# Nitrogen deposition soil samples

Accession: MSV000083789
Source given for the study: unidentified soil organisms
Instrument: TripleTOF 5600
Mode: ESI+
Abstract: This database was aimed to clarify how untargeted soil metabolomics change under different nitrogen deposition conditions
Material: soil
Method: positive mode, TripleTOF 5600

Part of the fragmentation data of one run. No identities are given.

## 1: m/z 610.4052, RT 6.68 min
(73.0466 0.10)
(95.0847 0.03)
(121.1007 0.13)
(142.1222 0.03)
(156.1416 0.04)
(245.2102 0.13)
(245.2246 0.18)
(263.2385 0.55)
(267.0079 0.33)
(280.2637 1.00)
(280.2782 0.36)
(298.2692 0.25)
(316.2305 0.05)
(355.0691 0.81)
(610.4114 0.14)

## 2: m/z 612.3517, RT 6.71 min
(107.0493 0.47)
(117.0900 0.27)
(133.0639 0.87)
(145.0628 0.49)
(147.0806 0.64)
(163.0746 0.94)
(223.1324 0.94)
(245.2301 0.80)
(263.1052 0.40)
(279.2359 0.65)
(280.2606 1.00)
(280.2772 0.35)
(319.2372 1.00)
(320.2650 0.82)
(343.1649 0.26)
(357.0626 0.40)
(525.2952 0.40)
(612.3596 0.92)

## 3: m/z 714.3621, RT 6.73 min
(107.0498 0.17)
(121.0637 0.11)
(133.0681 0.13)
(147.0772 0.06)
(163.0759 0.32)
(177.0938 0.07)
(203.1033 0.07)
(249.0925 0.10)
(265.1334 0.06)
(267.0999 0.08)
(269.1167 0.16)
(293.1066 0.07)
(295.1353 0.09)
(325.1450 0.16)
(413.1866 0.11)
(580.3431 0.41)
(710.4796 0.52)
(714.3530 1.00)

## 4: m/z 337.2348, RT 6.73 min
(55.0575 0.05)
(97.0978 0.05)
(121.0300 0.02)
(135.0780 0.04)
(145.0663 0.04)
(149.0213 0.06)
(319.2098 0.12)
(337.2311 1.00)

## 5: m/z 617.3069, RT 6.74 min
(157.1367 0.03)
(199.1858 0.06)
(219.1202 0.05)
(227.1841 0.07)
(256.2669 0.12)
(261.1593 0.04)
(290.2673 0.09)
(318.2467 0.23)
(319.2350 0.10)
(319.2502 0.25)
(320.2579 1.00)
(321.2584 0.05)
(332.1936 0.05)
(445.3001 0.13)
(486.3302 0.06)
(558.3300 0.04)
(558.3611 0.19)
(558.3785 0.06)

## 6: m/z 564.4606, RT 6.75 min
(95.0882 0.07)
(109.1003 0.07)
(123.1204 0.08)
(149.0230 0.12)
(175.1458 0.09)
(251.1842 0.11)
(251.2026 0.15)
(269.2060 0.09)
(275.1972 0.09)
(276.1798 0.09)
(278.2458 0.22)
(279.2344 0.40)
(280.2627 0.09)
(293.2119 0.15)
(294.2173 0.33)
(296.2397 0.06)
(296.2610 1.00)
(546.4147 0.29)

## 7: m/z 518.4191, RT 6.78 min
(109.1047 0.03)
(223.1716 1.00)
(279.2403 0.16)
(296.2576 0.19)

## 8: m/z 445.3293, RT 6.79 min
(97.0656 0.03)
(124.0489 0.08)
(150.1288 0.03)
(161.0558 0.03)
(223.1680 1.00)
(297.2448 0.09)
(427.2827 0.21)

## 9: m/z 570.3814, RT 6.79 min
(107.0468 0.03)
(121.0756 0.05)
(133.0654 0.02)
(161.0954 0.60)
(203.1081 0.63)
(221.1190 0.39)
(223.1677 0.38)
(273.1724 0.21)
(277.1806 1.00)
(287.1218 0.07)
(294.2105 0.31)

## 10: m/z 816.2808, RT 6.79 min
(91.0545 0.10)
(291.0656 0.28)
(309.0760 1.00)
(309.1096 0.03)
(318.2365 0.05)
(320.2580 0.19)
(325.1417 0.16)
(381.1109 0.05)
(399.1208 0.43)
(399.1379 0.07)
(427.1376 0.08)
(517.1557 0.04)
(545.1680 0.09)
(563.1696 0.53)
(681.2169 0.05)
(763.4376 0.20)
(816.2901 0.85)

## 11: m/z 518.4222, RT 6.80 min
(95.0879 0.03)
(213.1081 0.05)
(223.1688 1.00)
(279.2328 0.23)
(296.2581 0.33)
(483.3330 0.03)

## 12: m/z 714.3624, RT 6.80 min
(107.0453 0.07)
(121.0662 0.05)
(133.0675 0.13)
(163.0790 0.15)
(181.0830 0.08)
(189.0869 0.10)
(207.0787 0.23)
(223.1357 0.09)
(245.2250 0.06)
(263.2332 0.16)
(280.2525 0.13)
(280.2793 0.13)
(293.1298 0.08)
(325.1392 0.16)
(413.1516 0.05)
(487.2036 0.05)
(679.3344 0.16)
(714.3682 1.00)

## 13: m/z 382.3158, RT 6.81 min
(45.0369 0.03)
(89.0615 0.09)
(133.0824 0.03)
(316.2032 0.08)
(318.1805 0.03)
(318.2119 1.00)
(332.2013 0.02)
(336.2214 0.06)
(364.2201 0.19)
(365.2889 0.10)

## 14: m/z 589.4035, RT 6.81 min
(119.0851 0.06)
(213.1603 0.10)
(279.2342 0.47)
(292.1866 0.09)
(292.2192 0.21)
(294.2376 0.05)
(296.2565 1.00)
(297.2629 0.02)
(318.2245 0.14)
(320.2556 0.38)
(321.2607 0.22)
(431.3103 0.11)
(553.4188 0.09)
(572.3663 0.16)
(572.3917 0.21)

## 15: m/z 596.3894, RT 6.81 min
(95.0850 0.05)
(97.0994 0.05)
(109.1009 0.04)
(119.0865 0.04)
(190.1666 0.04)
(224.1776 0.04)
(245.2270 0.14)
(246.2268 0.16)
(263.2374 0.20)
(264.2419 0.14)
(264.2723 0.05)
(280.2619 1.00)
(281.2361 0.05)
(281.2678 0.84)
(297.2649 0.05)
(298.2614 0.06)
(318.2427 0.09)
(320.2585 0.16)

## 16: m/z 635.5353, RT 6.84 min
(95.0836 0.12)
(133.1021 0.14)
(147.1164 0.08)
(210.1808 0.08)
(237.1508 0.13)
(245.2200 0.14)
(263.2359 0.20)
(280.2641 1.00)
(293.2449 0.14)
(296.2518 0.15)
(303.2266 0.11)
(320.2520 0.33)
(321.2353 0.24)
(321.2528 0.34)
(322.2568 0.22)
(336.2361 0.07)
(337.2445 0.15)
(338.2711 1.00)

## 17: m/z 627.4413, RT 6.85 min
(95.0857 0.03)
(133.0973 0.03)
(147.1139 0.04)
(163.0769 0.04)
(189.0917 0.03)
(245.2244 0.12)
(263.2338 0.15)
(280.2629 1.00)
(296.2519 0.05)
(297.2479 0.03)
(297.2652 0.09)
(298.2732 0.08)
(316.2249 0.07)
(318.2348 0.04)
(330.1682 0.42)
(332.1938 0.04)
(332.2099 0.04)
(334.2178 0.04)

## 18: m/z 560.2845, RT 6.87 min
(85.0648 0.05)
(137.0617 0.07)
(146.0717 0.07)
(151.0398 0.14)
(161.0567 0.18)
(161.0668 0.11)
(179.0721 0.92)
(215.0714 0.36)
(279.1215 1.00)
(280.2552 0.05)
(281.2611 0.05)
(307.1012 0.55)
(318.2488 0.46)
(339.1237 0.34)
(441.1875 0.42)
(525.3354 0.07)

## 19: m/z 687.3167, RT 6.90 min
(137.0601 0.39)
(179.0648 0.13)
(263.2417 0.23)
(279.2323 0.32)
(280.2224 0.24)
(296.2657 0.33)
(334.2027 0.18)
(359.1241 1.00)
(373.1776 0.19)
(390.1648 0.09)
(392.2517 0.10)
(392.3454 0.38)
(395.1734 0.38)
(483.1755 0.63)
(485.1459 0.21)
(585.2371 0.81)
(641.2897 0.12)
(687.3178 0.75)

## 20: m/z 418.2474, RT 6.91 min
(46.0688 0.13)
(111.0429 0.97)
(122.0959 0.41)
(129.0589 0.84)
(183.0998 1.00)
(401.2063 0.37)

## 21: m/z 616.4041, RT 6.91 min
(86.0970 0.05)
(233.2338 0.05)
(279.2229 0.09)
(279.2348 0.06)
(296.2567 0.04)
(296.2756 0.04)
(301.1432 0.04)
(318.2372 1.00)
(319.2456 0.97)
(320.2450 0.09)
(320.2681 0.03)
(321.2566 0.12)

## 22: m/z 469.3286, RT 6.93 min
(55.0585 0.23)
(81.0727 0.21)
(95.0881 0.31)
(109.1003 0.49)
(119.0893 0.51)
(135.0838 0.55)
(155.1063 0.39)
(173.0835 0.62)
(205.1618 0.45)
(433.2319 0.65)
(451.2848 0.67)
(451.3133 1.00)
(451.3433 1.00)

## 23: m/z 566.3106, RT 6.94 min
(105.0715 0.15)
(107.0508 0.37)
(121.0688 0.30)
(133.0653 0.40)
(145.0664 0.38)
(147.0818 0.69)
(159.0820 0.24)
(163.0774 0.32)
(177.0986 0.18)
(189.0919 0.19)
(237.1509 0.39)
(269.1187 0.41)
(280.2666 0.42)
(295.1270 0.18)
(296.2600 0.18)
(325.1433 0.57)
(531.3180 0.19)
(566.3091 1.00)

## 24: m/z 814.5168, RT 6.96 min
(100.1095 0.02)
(100.1180 0.02)
(172.1325 0.08)
(182.1170 0.31)
(200.1279 0.20)
(263.2414 0.01)
(399.2507 0.10)
(570.3768 0.15)
(598.3575 0.08)
(598.3688 0.06)
(768.4600 0.07)
(779.4436 0.09)
(797.4767 0.60)
(797.5017 0.37)
(797.5807 0.05)
(814.5110 1.00)

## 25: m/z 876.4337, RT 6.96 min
(105.0662 0.05)
(107.0488 0.04)
(133.0621 0.04)
(145.0644 0.05)
(159.0830 0.04)
(163.0774 0.18)
(171.0849 0.05)
(213.1651 0.06)
(318.2424 0.02)
(320.2411 0.02)
(325.1418 0.07)
(435.2060 0.09)
(563.2914 0.02)
(859.5638 0.21)
(876.4292 1.00)

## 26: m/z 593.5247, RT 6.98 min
(109.1022 0.02)
(127.1125 0.08)
(135.1169 0.02)
(169.1205 0.03)
(261.2205 0.05)
(263.2377 0.03)
(279.2316 0.36)
(280.2633 0.15)
(296.2583 1.00)
(297.2630 0.04)

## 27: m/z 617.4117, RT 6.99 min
(167.0290 0.03)
(256.2590 0.02)
(289.1740 0.03)
(296.2582 0.02)
(307.1862 0.07)
(318.2404 0.18)
(319.2442 0.24)
(320.2569 1.00)
(321.2416 0.02)
(322.2469 0.05)
(599.3981 0.04)

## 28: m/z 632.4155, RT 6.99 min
(123.0496 0.14)
(219.1366 0.06)
(289.2043 0.11)
(305.1682 0.08)
(305.1831 0.55)
(318.2147 0.12)
(318.2418 1.00)
(319.2437 0.27)
(320.2414 0.16)
(320.2617 0.54)
(334.1957 0.44)
(335.1317 0.32)
(335.1996 0.08)
(335.2179 0.28)
(336.2504 0.08)
(337.2215 0.18)
(489.4418 0.10)
(579.3869 0.21)

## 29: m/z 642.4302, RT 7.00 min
(93.0651 0.03)
(159.0907 0.07)
(199.1877 0.05)
(280.2595 0.08)
(280.2772 0.10)
(297.2631 0.06)
(300.1620 0.10)
(318.2379 0.82)
(347.2127 0.09)
(364.2871 0.22)
(399.2434 0.29)
(439.3218 0.20)
(512.3195 0.11)
(580.4005 0.11)
(597.3951 0.11)
(597.4493 0.06)
(625.3649 0.09)
(625.4042 1.00)

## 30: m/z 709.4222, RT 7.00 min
(129.0513 0.08)
(211.1412 0.15)
(263.1325 0.11)
(269.1843 0.49)
(279.2333 0.44)
(287.1961 0.54)
(296.2537 1.00)
(296.2723 0.36)
(299.2316 0.06)
(318.2512 0.13)
(319.2427 0.25)
(367.1362 0.27)
(377.2769 0.21)
(395.2834 0.56)
(413.2681 0.36)
(413.2929 0.65)

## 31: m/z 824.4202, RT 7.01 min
(137.0594 0.09)
(161.0600 0.07)
(253.0845 0.45)
(280.2643 0.37)
(285.1101 1.00)
(291.1009 0.18)
(297.2628 0.10)
(323.1260 0.41)
(425.1955 0.26)
(451.1387 0.11)
(451.1574 0.07)
(483.1806 0.81)
(501.1931 0.09)
(529.3428 0.08)
(585.2460 0.78)
(603.2531 0.10)
(687.3161 0.86)
(824.4170 0.13)

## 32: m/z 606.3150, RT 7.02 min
(80.0507 0.25)
(85.0668 0.04)
(109.1054 0.13)
(137.0592 0.14)
(181.0839 0.25)
(191.0724 0.11)
(209.0746 0.12)
(209.1022 0.18)
(223.0921 0.24)
(223.1020 0.45)
(279.2194 0.14)
(279.2359 0.34)
(293.1382 0.49)
(293.2043 0.14)
(296.2587 0.52)
(296.2759 0.14)
(318.2413 0.14)
(423.1800 1.00)

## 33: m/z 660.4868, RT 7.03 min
(85.1013 0.11)
(86.0990 0.16)
(97.0686 0.17)
(133.0881 0.31)
(137.0634 0.14)
(191.1056 0.33)
(259.0793 0.47)
(291.0979 0.65)
(296.2560 0.10)
(318.2345 0.84)
(318.2491 1.00)
(320.2388 0.32)
(365.2268 0.90)
(365.2638 0.34)
(365.2888 0.11)
(382.2080 0.46)
(391.1806 0.35)
(643.4476 0.15)

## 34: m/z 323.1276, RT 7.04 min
(161.0587 0.29)
(202.0781 0.35)
(203.0852 0.48)
(219.0728 0.07)
(229.0639 0.10)
(231.0806 0.48)
(231.1726 0.07)
(233.0566 0.09)
(247.0771 0.22)
(248.0826 0.09)
(258.0706 0.12)
(259.0747 0.51)
(260.0779 0.28)
(263.1025 0.25)
(275.0666 0.12)
(276.0747 0.32)
(291.1013 1.00)
(295.1338 0.08)

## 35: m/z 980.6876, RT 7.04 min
(137.0618 0.04)
(199.0717 0.03)
(231.0803 0.05)
(248.0844 0.03)
(259.0682 0.07)
(260.0873 0.08)
(263.1107 0.03)
(276.0725 0.04)
(291.1086 0.07)
(553.3527 0.04)
(595.4205 0.11)
(779.5186 0.06)
(850.5911 0.05)
(850.6227 0.06)
(935.6691 0.05)
(945.6608 0.15)
(963.6547 1.00)
(963.7167 0.07)

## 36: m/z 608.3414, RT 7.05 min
(85.0646 0.03)
(95.0851 0.03)
(128.1392 0.05)
(133.0618 0.07)
(163.0732 0.06)
(193.0842 0.12)
(205.0865 0.04)
(225.0990 0.02)
(278.2476 0.19)
(279.2315 0.44)
(280.2609 0.19)
(294.2777 0.03)
(295.2356 0.03)
(296.2594 1.00)
(330.1699 0.26)
(567.3398 0.07)

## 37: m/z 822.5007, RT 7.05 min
(137.0645 0.05)
(155.0723 0.08)
(161.0587 0.09)
(163.1247 0.05)
(165.0534 0.05)
(169.0880 0.03)
(199.0712 0.03)
(279.2255 0.15)
(291.0995 0.22)
(296.2609 0.48)
(297.2594 0.07)
(323.1273 0.69)
(425.1917 1.00)
(527.2908 0.05)
(527.3200 0.05)
(769.4460 0.09)
(777.4358 0.03)

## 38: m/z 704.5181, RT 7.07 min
(57.0708 0.04)
(71.0877 0.09)
(86.0982 0.13)
(89.0614 0.28)
(163.0796 0.25)
(219.1712 0.12)
(318.2472 0.23)
(409.2997 0.11)
(625.4095 0.28)
(687.4763 0.44)
(687.5068 0.37)
(704.5223 1.00)

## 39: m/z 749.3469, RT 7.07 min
(69.0353 0.70)
(155.0709 1.00)
(241.1068 0.43)
(259.1173 0.23)
(327.1526 0.15)
(345.1506 0.39)
(431.1951 0.03)
(517.2303 0.12)
(518.2330 0.06)
(689.3098 0.10)
(749.3367 0.81)

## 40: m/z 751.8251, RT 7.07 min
(69.0336 0.33)
(69.0385 0.05)
(155.0703 1.00)
(213.0780 0.12)
(241.0989 0.24)
(281.0905 0.07)
(297.0600 0.61)
(367.1486 0.60)
(625.2913 0.10)
(711.2816 0.21)
(751.8248 0.70)

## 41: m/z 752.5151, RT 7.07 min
(69.0344 0.17)
(89.0593 0.04)
(105.0719 0.02)
(133.0882 0.04)
(165.0961 0.04)
(233.1926 0.07)
(277.2218 0.07)
(281.0965 0.08)
(455.2252 0.07)
(735.5129 0.22)
(752.5154 1.00)

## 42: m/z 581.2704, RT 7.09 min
(105.0671 0.04)
(131.0488 0.10)
(137.0600 0.04)
(161.0591 0.36)
(163.0760 0.21)
(179.0684 0.07)
(185.0579 0.05)
(193.0854 1.00)
(280.2750 0.06)
(285.1100 0.04)
(291.0989 0.20)
(296.2559 0.07)
(317.1382 0.07)
(318.2110 0.09)
(323.1247 0.11)
(382.2353 0.04)
(393.1704 0.04)
(581.2628 0.82)

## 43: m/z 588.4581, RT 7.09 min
(133.0717 0.03)
(161.0645 0.07)
(163.0762 0.03)
(193.0852 0.04)
(291.1751 0.10)
(293.1894 0.06)
(318.2396 1.00)
(318.2812 0.08)
(318.3064 0.03)
(320.2405 0.04)
(320.2559 0.18)
(535.3485 0.08)

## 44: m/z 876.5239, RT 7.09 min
(121.0661 0.02)
(161.0575 0.07)
(193.0844 0.13)
(291.1084 0.03)
(317.1181 0.03)
(318.2343 0.23)
(318.2933 0.03)
(320.2607 0.04)
(579.3560 0.05)
(581.2719 1.00)
(581.3062 0.07)

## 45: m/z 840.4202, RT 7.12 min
(280.2570 0.18)
(295.0963 0.16)
(309.1071 0.14)
(318.2464 0.18)
(401.1239 0.16)
(433.1635 1.00)
(457.1648 0.29)
(499.1794 0.19)
(543.3004 0.44)
(545.1484 0.76)
(545.3217 0.19)
(601.2177 0.26)
(606.2402 0.30)
(721.2794 0.14)
(721.3279 0.52)
(787.4871 0.30)
(805.4645 0.23)
(823.5415 0.29)

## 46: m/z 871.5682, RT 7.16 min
(161.0659 0.08)
(193.0907 0.05)
(261.2266 0.06)
(263.1363 0.03)
(271.0944 0.02)
(278.2456 0.08)
(279.2358 0.11)
(291.1036 0.05)
(295.1862 0.04)
(296.2562 1.00)
(425.1918 0.04)
(457.2012 0.04)
(576.3026 0.20)

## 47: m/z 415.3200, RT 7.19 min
(81.0723 0.16)
(85.0678 0.28)
(105.0759 0.13)
(119.0868 0.17)
(123.1182 0.05)
(147.1168 0.47)
(159.1158 0.25)
(161.1302 0.16)
(255.2133 0.48)
(273.2167 1.00)
(301.1961 0.15)

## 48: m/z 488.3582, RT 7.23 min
(45.0373 0.09)
(57.0732 0.09)
(89.0614 0.47)
(121.0653 0.40)
(133.0801 0.09)
(133.0875 0.46)
(147.0877 0.20)
(165.0921 0.19)
(177.1114 0.29)
(189.1601 0.09)
(209.1245 0.14)
(233.1936 0.36)
(277.2188 0.71)
(329.2455 0.13)
(359.2093 0.85)
(435.3201 0.22)
(471.3232 1.00)
(471.3408 0.71)

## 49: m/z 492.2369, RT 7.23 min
(105.0696 0.15)
(107.0493 0.27)
(121.0650 0.09)
(131.0538 0.07)
(133.0657 0.33)
(145.0657 0.26)
(147.0831 0.06)
(149.0624 0.07)
(159.0805 0.11)
(161.0597 0.07)
(163.0770 0.47)
(171.0850 0.09)
(177.0914 0.06)
(189.0915 0.12)
(295.1366 0.07)
(307.1346 0.12)
(325.1476 0.12)
(492.2313 1.00)

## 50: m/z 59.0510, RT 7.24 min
(41.0420 0.07)
(42.0157 0.22)
(43.0216 1.00)
(44.0300 0.08)
(44.0405 0.03)
(53.0020 0.06)
(59.0529 0.13)

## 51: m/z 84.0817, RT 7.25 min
(40.0213 0.03)
(41.0409 0.26)
(42.0363 1.00)
(43.0558 0.16)
(53.0028 0.02)
(53.9967 0.03)
(57.9352 0.08)

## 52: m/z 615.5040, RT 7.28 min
(317.2557 0.03)
(318.2415 1.00)
(319.2423 0.13)
(320.2528 0.14)
(609.3402 0.07)

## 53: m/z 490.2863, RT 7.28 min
(116.9668 0.22)
(134.9778 0.10)
(135.1184 0.02)
(149.1315 0.09)
(177.1611 0.05)
(195.0372 1.00)
(203.1810 0.35)
(310.2360 0.03)
(409.3467 0.06)
(437.3516 0.08)
(473.3653 0.41)
(473.3761 0.12)

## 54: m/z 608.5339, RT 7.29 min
(135.1152 0.02)
(177.1258 0.03)
(233.2249 0.06)
(243.2124 0.03)
(261.2266 0.04)
(279.2322 0.20)
(296.2570 1.00)
(297.2620 0.02)
(318.2443 0.02)

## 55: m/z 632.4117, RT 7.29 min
(121.1008 0.06)
(317.1788 0.10)
(318.2459 1.00)
(319.2214 0.15)
(319.2410 0.34)
(320.2582 0.56)
(334.2157 0.50)
(335.1331 0.50)
(335.2378 0.15)
(337.2437 0.10)
(632.4158 0.79)

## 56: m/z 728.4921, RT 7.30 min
(121.0651 0.14)
(159.0905 0.04)
(163.0791 0.04)
(199.1749 0.13)
(227.1417 0.19)
(227.1598 0.14)
(255.1445 0.30)
(272.1795 0.21)
(279.2233 0.16)
(296.2560 1.00)
(300.1846 0.38)
(400.3893 0.19)
(526.2982 0.07)
(639.4420 0.08)
(675.4757 0.33)
(693.4380 0.75)
(728.4922 0.26)

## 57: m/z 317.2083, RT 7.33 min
(67.0579 0.13)
(79.0584 0.28)
(83.0832 1.00)
(95.0865 0.92)
(107.0502 0.81)

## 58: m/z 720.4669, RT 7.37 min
(163.0700 0.10)
(184.0727 0.14)
(202.1695 0.11)
(298.2787 0.17)
(299.2594 0.96)
(320.2510 0.56)
(330.1623 0.14)
(346.3187 0.14)
(348.2876 0.14)
(395.1580 0.22)
(395.1773 1.00)
(396.1834 0.15)
(423.2313 0.16)
(423.2705 0.93)
(423.3126 0.57)
(667.6170 0.32)
(702.4904 0.27)
(703.6271 0.07)

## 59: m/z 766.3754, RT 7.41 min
(161.0573 0.27)
(179.0695 0.52)
(199.0766 0.24)
(247.2081 0.22)
(247.2259 0.31)
(291.1008 0.96)
(297.2527 0.19)
(301.1226 0.19)
(323.1257 0.66)
(383.1438 0.49)
(393.1713 0.56)
(425.1965 0.52)
(469.2524 0.24)
(469.2784 0.18)
(485.2206 0.25)
(731.3486 0.30)
(731.5205 0.53)
(749.4991 1.00)

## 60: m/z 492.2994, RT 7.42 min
(91.0523 0.21)
(105.0702 0.52)
(107.0500 0.49)
(116.9682 0.20)
(121.0621 0.17)
(133.0657 0.67)
(145.0643 0.44)
(147.0814 0.43)
(159.0845 0.53)
(163.0767 1.00)
(171.0846 0.24)
(195.0356 0.67)
(293.1147 0.24)
(307.1328 0.18)
(325.1290 0.18)
(325.1478 0.27)
(351.1629 0.15)
(457.3752 0.17)

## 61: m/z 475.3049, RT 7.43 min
(69.0681 0.04)
(95.0915 0.13)
(107.0497 0.05)
(107.0884 0.23)
(149.1322 0.05)
(161.0946 0.11)
(179.1077 0.24)
(196.0967 0.28)
(303.2365 1.00)

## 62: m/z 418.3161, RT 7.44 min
(67.0559 0.11)
(101.0616 0.40)
(107.0874 0.15)
(111.0453 0.21)
(121.0994 0.43)
(129.0531 0.19)
(129.0620 0.11)
(147.1132 0.16)
(183.1084 0.13)
(201.1100 0.35)
(219.1725 0.24)
(249.2240 0.10)
(277.2053 0.27)
(277.2241 0.47)
(309.2415 0.17)
(351.2543 0.49)
(383.2820 1.00)
(401.2145 0.99)

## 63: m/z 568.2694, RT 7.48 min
(80.0507 1.00)
(105.0712 0.35)
(119.0444 0.07)
(121.0648 0.05)
(184.0728 0.06)
(369.1635 0.30)
(489.2145 0.34)
(550.4396 0.16)

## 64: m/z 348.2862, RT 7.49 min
(77.0432 0.04)
(87.0464 0.03)
(105.0701 0.18)
(107.0495 0.18)
(121.0639 0.12)
(131.0495 0.01)
(133.0626 0.33)
(145.0646 0.08)
(163.0788 0.01)
(181.0889 0.03)
(348.2871 1.00)

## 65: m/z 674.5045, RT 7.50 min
(45.0354 0.02)
(89.0536 0.02)
(89.0631 0.06)
(107.0882 0.02)
(117.0899 0.02)
(133.0925 0.12)
(147.1147 0.02)
(177.1106 0.07)
(177.1231 0.02)
(243.2309 0.07)
(349.2726 0.03)
(377.2649 0.13)
(473.3511 0.06)
(503.2831 0.02)
(563.4161 0.02)
(657.4724 0.24)
(672.4044 0.02)
(674.5132 1.00)

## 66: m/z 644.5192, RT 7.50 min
(89.0590 0.06)
(135.1148 0.04)
(279.2312 0.08)
(297.2451 0.04)
(303.1581 0.15)
(318.2578 0.07)
(319.2167 0.09)
(319.2309 0.07)
(319.2480 0.10)
(320.2552 0.21)
(346.2622 0.40)
(346.2852 0.17)
(347.2709 0.56)
(347.2961 0.05)
(348.1844 0.14)
(348.2842 1.00)
(557.3105 0.17)
(591.3940 0.09)

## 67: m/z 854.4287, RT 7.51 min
(309.1096 0.02)
(319.0938 0.21)
(320.1055 0.04)
(321.1090 0.07)
(323.1172 0.02)
(323.1275 0.06)
(351.1215 1.00)
(352.1252 0.02)
(353.1378 0.02)
(421.1562 0.20)
(453.1843 0.50)
(513.1861 0.06)
(717.3143 0.16)
(717.3430 0.12)
(735.3201 0.06)
(735.3434 0.07)
(771.4639 0.02)
(771.4903 0.03)

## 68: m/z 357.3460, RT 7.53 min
(55.0586 0.07)
(60.0832 1.00)
(67.0561 0.28)
(69.0730 0.06)
(79.0513 0.09)
(80.0523 0.08)
(81.0719 0.06)
(83.0896 0.09)
(91.0551 0.16)
(93.0693 0.21)
(95.0843 0.10)
(133.0992 0.11)
(137.0959 0.08)
(166.9903 0.06)
(263.2353 0.12)
(279.2294 0.08)
(280.2594 0.16)
(296.2906 0.04)

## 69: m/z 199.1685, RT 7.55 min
(41.0407 0.28)
(41.0446 0.07)
(43.0567 0.07)
(43.0610 0.14)
(55.0565 0.49)
(67.0524 0.04)
(69.0718 1.00)
(111.1177 0.97)

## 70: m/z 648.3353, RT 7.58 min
(109.0994 0.09)
(149.0238 0.39)
(291.2246 0.10)
(291.2415 0.20)
(307.2581 0.41)
(307.2730 0.54)
(308.2708 0.39)
(320.2615 0.31)
(324.2810 0.11)
(324.2912 0.29)
(325.2899 0.69)
(351.1573 0.27)
(525.2354 0.20)
(613.3435 0.22)
(631.3487 0.07)
(639.3788 0.07)
(639.4082 1.00)
(639.4395 0.44)

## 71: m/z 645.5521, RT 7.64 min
(181.0983 0.03)
(305.1650 0.06)
(320.2571 0.58)
(320.2854 0.02)
(321.2543 0.04)
(346.2606 0.07)
(347.2870 0.21)
(348.2921 1.00)
(349.2848 0.16)
(610.3627 0.08)
(610.3856 0.03)
(627.4379 0.11)

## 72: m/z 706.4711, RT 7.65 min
(73.0307 0.03)
(133.0837 0.02)
(159.1196 0.04)
(177.1165 0.01)
(203.1132 0.03)
(247.1999 0.04)
(259.1707 0.38)
(291.2283 0.07)
(297.1962 0.06)
(339.2351 0.05)
(339.2511 0.07)
(380.0860 0.02)
(381.2862 0.46)
(409.1993 0.09)
(653.4011 0.05)
(671.4499 0.05)
(706.4676 1.00)

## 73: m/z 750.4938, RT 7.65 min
(221.1496 0.07)
(299.2561 0.03)
(311.2575 0.05)
(434.2548 0.12)
(452.2747 0.06)
(705.4631 0.04)
(750.5027 1.00)

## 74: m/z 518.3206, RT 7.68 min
(73.0280 0.07)
(80.0524 0.08)
(95.0831 0.02)
(97.0274 0.04)
(116.9678 0.31)
(134.9777 0.05)
(145.0474 0.11)
(152.9892 0.03)
(161.1272 0.11)
(195.0337 1.00)
(255.2094 0.10)
